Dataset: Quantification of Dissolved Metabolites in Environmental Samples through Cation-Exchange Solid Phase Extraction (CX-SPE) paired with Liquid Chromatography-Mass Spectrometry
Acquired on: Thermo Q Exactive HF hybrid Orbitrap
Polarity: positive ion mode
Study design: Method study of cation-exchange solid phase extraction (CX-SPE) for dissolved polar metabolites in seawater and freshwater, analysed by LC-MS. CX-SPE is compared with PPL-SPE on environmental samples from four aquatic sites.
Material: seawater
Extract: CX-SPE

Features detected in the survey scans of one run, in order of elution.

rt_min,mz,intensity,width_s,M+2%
9.66,316.188,2.1e4,24,-
9.66,204.123,2.0e4,13,-
9.66,226.108,1.9e4,29,-
9.67,232.062,3.2e4,90,-
9.67,257.165,2.4e4,10,-
9.67,150.091,1.9e4,10,-
9.69,370.963,2.9e4,47,-
9.70,467.147,6.3e4,57,-
9.70,474.646,2.4e4,24,-
9.70,371.092,2.3e4,29,-
9.70,122.060,2.3e4,151,-
9.70,186.222,1.8e4,34,-
9.70,164.107,1.7e4,24,-
9.72,251.055,6.3e4,73,-
9.72,165.066,4.0e4,11,-
9.72,133.064,2.7e4,16,-
9.72,462.143,2.0e4,36,-
9.72,180.109,1.9e4,15,-
9.72,416.373,1.8e4,15,-
9.73,224.092,2.2e4,20,-
9.73,154.086,2.0e4,17,-
9.73,193.002,1.9e4,25,-
9.73,108.081,1.7e4,31,-
9.73,127.050,1.7e4,7,-
9.75,256.059,7.0e4,149,-
9.75,166.086,5.2e4,16,-
9.75,170.092,2.3e4,34,-
9.75,218.138,1.7e4,13,-
9.77,252.049,7.9e4,73,-
9.77,176.092,7.1e4,13,-
9.77,615.261,2.6e4,25,-
9.77,722.509,2.3e4,16,-
9.77,86.097,1.8e4,22,-
9.78,539.227,7.8e4,72,-
9.78,375.081,3.7e4,8,-
9.78,355.934,2.2e4,55,-
9.78,579.688,2.0e4,17,-
9.78,133.099,1.8e4,9,-
9.78,361.603,1.8e4,18,-
9.78,289.176,1.8e4,8,-
9.80,166.975,8.5e4,169,-
9.80,124.076,3.2e4,222,-
9.80,242.223,2.5e4,40,-
9.80,170.027,1.9e4,6,-
9.81,129.041,8.4e4,8,-
9.81,413.988,7.4e4,151,-
9.81,168.077,3.0e4,13,-
9.81,315.300,1.8e4,25,-
9.83,130.050,2.4e4,10,-
9.83,540.230,2.2e4,24,-
9.83,316.188,2.1e4,22,-
9.83,217.089,1.9e4,43,-
9.84,190.144,9.5e4,10,-
9.84,173.092,5.5e4,15,-
9.84,145.986,2.8e4,251,-
9.84,149.056,2.4e4,8,-
9.84,456.156,2.4e4,35,-
9.84,171.076,2.3e4,14,-
9.84,466.991,2.1e4,37,-
9.84,335.158,2.1e4,33,-
9.84,351.991,2.1e4,21,-
9.86,212.033,1.4e5,202,-
9.86,456.027,6.7e4,145,-
9.86,86.035,5.6e4,17,-
9.86,386.181,4.4e4,14,-
9.86,314.018,4.0e4,105,-
9.86,429.198,3.2e4,72,-
9.86,157.170,2.4e4,53,-
9.86,245.113,2.3e4,31,-
9.86,189.020,2.3e4,30,-
9.86,154.050,2.1e4,10,-
9.86,561.209,2.1e4,10,-
9.86,181.097,2.1e4,11,-
9.86,561.082,2.0e4,21,-
9.86,350.612,2.0e4,12,-
9.88,175.094,8.8e4,18,-
9.88,227.200,2.8e4,21,-
9.88,197.076,2.7e4,13,-
9.88,91.042,2.2e4,69,-
9.88,201.087,2.1e4,18,-
9.88,88.022,1.9e4,31,-
9.88,275.104,1.8e4,29,-
9.89,188.128,2.0e4,55,-
9.91,179.065,2.9e4,43,-
9.91,230.150,2.2e4,48,-
9.92,111.017,4.4e4,10,-
9.92,162.076,3.2e4,20,-
9.92,164.092,2.8e4,18,-
9.92,275.277,1.9e4,6,-
9.92,532.439,1.8e4,22,-
9.94,158.154,5.6e4,58,-
9.94,106.053,4.7e4,22,-
9.94,352.047,3.2e4,44,-
9.94,296.053,3.0e4,20,-
9.94,227.175,1.7e4,19,-
9.96,109.102,2.3e4,40,-
9.96,143.045,1.8e4,8,-
9.96,131.162,1.8e4,24,-
9.96,149.060,1.7e4,18,-
9.97,187.072,2.3e4,12,-
9.99,136.021,4.9e4,9,-
9.99,187.144,3.1e4,59,-
9.99,554.733,1.9e4,23,-
9.99,229.199,1.8e4,14,-
10.00,362.023,2.4e4,44,-
10.00,150.112,1.8e4,38,-
10.00,369.101,1.8e4,8,-
10.00,112.040,1.7e4,17,-
10.02,469.704,3.3e4,19,-
10.02,136.047,3.1e4,9,-
10.02,176.128,2.5e4,8,-
10.03,133.061,3.3e4,23,-
10.03,150.039,3.2e4,10,-
10.03,131.126,2.0e4,65,-
10.05,63.027,1.7e4,4,-
10.07,224.100,2.3e4,14,-
10.08,465.097,2.3e4,7,-
10.08,140.034,2.1e4,44,-
10.08,129.139,1.9e4,9,-
10.10,119.045,6.9e4,10,-
10.10,107.050,5.4e4,41,-
10.10,348.134,4.5e4,11,-
10.10,396.167,2.2e4,11,-
10.10,227.175,1.7e4,9,-
10.10,186.022,1.7e4,10,-
10.10,170.027,1.7e4,17,-
10.11,170.078,8.6e4,12,-
10.11,487.079,6.1e4,10,-
10.11,102.055,3.5e4,34,-
10.11,231.043,3.0e4,30,-
10.11,103.956,1.8e4,20,-
10.11,351.991,1.7e4,5,-
10.13,275.991,1.2e5,8,-
10.13,193.095,6.2e4,144,-
10.13,540.230,1.9e4,7,-
10.13,219.047,1.7e4,14,-
10.13,371.092,1.7e4,9,-
10.14,120.066,1.4e5,14,-
10.14,105.045,7.8e4,21,-
10.14,143.056,6.4e4,11,-
10.16,225.087,2.3e4,14,-
10.16,251.223,1.8e4,7,-
10.17,146.092,1.4e5,4,-
10.17,184.108,1.4e5,7,-
10.17,207.124,1.4e5,4,-
10.17,220.119,1.4e5,3,-
10.17,160.108,1.4e5,4,-
10.17,217.120,1.3e5,3,-
10.17,202.109,1.3e5,7,-
10.17,139.123,1.3e5,4,-
10.17,153.077,1.3e5,4,-
10.17,198.124,1.3e5,4,-
10.17,123.092,1.3e5,4,-
10.17,69.045,1.3e5,15,-
10.17,153.102,1.3e5,4,-
10.17,89.035,1.3e5,4,-
10.17,206.104,1.2e5,5,-
10.17,234.135,1.2e5,4,-
10.17,204.124,1.1e5,4,-
10.17,134.071,1.1e5,4,-
10.17,159.113,1.1e5,7,-
10.17,180.113,1.1e5,4,-
10.17,96.056,1.0e5,4,-
10.17,108.056,1.0e5,4,-
10.17,189.113,9.6e4,4,-
10.17,216.124,9.4e4,5,-
10.17,232.119,8.7e4,10,-
10.17,162.103,8.5e4,5,-
10.17,176.139,8.5e4,4,-
10.17,230.140,8.3e4,4,-
10.17,188.093,8.2e4,4,-
10.17,323.057,8.0e4,187,-
10.17,135.067,8.0e4,4,-
10.17,239.150,7.9e4,4,-
10.17,169.097,7.9e4,4,-
10.17,76.076,7.0e4,4,-
10.17,123.055,6.9e4,4,-
10.17,169.072,6.8e4,5,-
10.17,137.071,6.7e4,4,-
10.17,155.081,6.7e4,5,-
10.17,195.088,6.6e4,6,-
10.17,130.061,6.1e4,4,-
10.17,218.104,6.0e4,3,-
10.17,246.134,5.9e4,6,-
10.17,319.055,5.8e4,5,-
10.17,173.092,5.7e4,5,-
10.17,200.103,5.7e4,5,-
10.17,273.146,5.6e4,10,-
10.17,174.087,5.6e4,4,-
10.17,100.040,5.5e4,5,-
10.17,245.114,5.5e4,5,-
10.17,229.119,5.4e4,5,-
10.17,84.045,5.1e4,4,-
10.17,194.129,4.9e4,6,-
10.17,227.198,4.9e4,8,-
10.17,147.076,4.8e4,5,-
10.17,68.050,4.8e4,5,-
10.17,284.161,4.7e4,15,-
10.17,244.118,4.7e4,5,-
10.17,121.076,4.5e4,4,-
